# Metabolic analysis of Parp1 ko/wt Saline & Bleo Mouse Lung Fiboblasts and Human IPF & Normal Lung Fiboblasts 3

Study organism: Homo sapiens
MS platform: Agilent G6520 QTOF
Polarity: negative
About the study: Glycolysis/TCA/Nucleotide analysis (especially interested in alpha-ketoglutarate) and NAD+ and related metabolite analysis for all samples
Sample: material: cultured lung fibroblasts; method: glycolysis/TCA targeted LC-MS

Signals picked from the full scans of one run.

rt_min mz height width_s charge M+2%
5.08 347.009 1.2e3 21 - -
5.08 305.018 1.2e3 6 - -
5.08 1176.237 9.4e2 9 1 -
5.08 225.080 7.0e2 12 - -
5.08 999.019 7.0e2 13 - -
5.08 152.932 6.9e2 39 - -
5.08 429.008 6.1e2 8 - -
5.08 262.064 5.9e2 19 - -
5.08 707.993 5.3e2 4 - -
5.10 151.051 8.0e2 44 - -
5.10 766.524 6.6e2 15 - -
5.10 277.047 6.6e2 10 - -
5.10 250.035 5.7e2 10 - -
5.10 142.020 5.1e2 26 - -
5.11 333.201 7.9e2 8 - -
5.11 304.235 5.6e2 5 - -
5.15 194.905 1.1e3 46 - -
5.15 201.032 6.8e2 10 - -
5.15 275.056 6.1e2 13 - -
5.16 286.999 1.1e3 7 - -
5.16 274.050 1.1e3 24 - -
5.16 269.244 6.5e2 11 - -
5.16 333.205 5.4e2 14 - -
5.18 209.064 5.8e2 7 - -
5.20 208.934 8.3e2 36 - -
5.20 132.896 5.1e2 8 - -
5.21 121.033 1.2e3 28 - -
5.21 112.985 9.3e2 17 - -
5.23 176.990 8.9e2 18 - -
5.23 387.015 5.6e2 39 - -
5.23 960.980 5.2e2 26 - -
5.25 1176.234 9.1e2 51 - -
5.25 265.148 8.1e2 32 - -
5.25 114.030 7.2e2 15 - -
5.25 984.995 5.8e2 15 - -
5.25 225.079 5.4e2 10 - -
5.25 262.060 5.3e2 12 - -
5.25 249.978 5.1e2 8 - -
5.28 293.181 8.4e2 11 - -
5.28 469.942 6.6e2 19 - -
5.28 380.990 6.1e2 13 - -
5.30 125.017 6.8e2 20 - -
5.31 171.101 1.1e3 52 - -
5.31 185.154 9.4e2 33 - -
5.33 250.038 8.1e2 35 - -
5.33 243.060 6.7e2 16 - -
5.33 481.961 6.5e2 32 - -
5.33 271.225 5.3e2 12 - -
5.35 211.063 8.3e2 33 - -
5.35 316.060 5.3e2 31 - -
5.36 982.309 7.1e2 9 - -
5.36 177.038 6.3e2 9 - -
5.36 897.011 5.8e2 8 - -
5.38 858.977 5.1e2 35 - -
5.40 293.176 1.1e3 23 - -
5.40 351.217 8.3e2 21 - -
5.40 357.928 7.7e2 5 - -
5.40 209.068 5.1e2 18 - -
5.41 223.022 1.0e3 17 - -
5.41 286.099 6.4e2 14 - -
5.41 888.565 5.4e2 12 - -
5.41 282.250 5.3e2 51 - -
5.43 345.011 6.1e2 16 - -
5.43 165.040 5.5e2 19 - -
5.43 201.032 5.4e2 16 - -
5.43 1006.980 5.3e2 21 - -
5.45 329.093 5.4e2 10 - -
5.46 121.030 9.5e2 12 - -
5.46 271.088 7.0e2 7 - -
5.46 158.083 5.3e2 9 - -
5.48 269.246 7.5e2 9 - -
5.48 181.001 6.5e2 9 - -
5.48 181.057 5.1e2 7 - -
5.50 417.070 8.7e2 41 - -
5.50 116.927 7.6e2 21 - -
5.51 265.148 7.8e2 13 - -
5.53 225.081 7.0e2 7 - -
5.53 345.091 5.6e2 7 - -
5.53 361.005 5.4e2 12 - -
5.56 994.023 7.9e2 44 - -
5.56 92.929 6.4e2 8 - -
5.56 275.055 6.4e2 27 - -
5.56 341.000 6.3e2 18 - -
5.56 367.106 5.5e2 12 - -
5.58 154.945 9.8e2 50 - -
5.60 161.044 1.2e3 30 - -
5.60 177.039 8.1e2 7 - -
5.60 269.243 6.1e2 4 - -
5.61 183.004 7.1e2 18 - -
5.61 792.575 6.5e2 6 - -
5.63 242.175 6.7e2 37 - -
5.65 274.051 9.7e2 46 - -
5.65 345.088 7.5e2 60 - -
5.65 150.933 7.4e2 13 - -
5.65 999.020 6.8e2 42 - -
5.65 152.930 6.0e2 9 - -
5.66 345.016 7.0e2 11 - -
5.66 125.021 5.2e2 17 - -
5.66 709.947 5.1e2 10 - -
5.68 174.991 1.1e3 78 - -
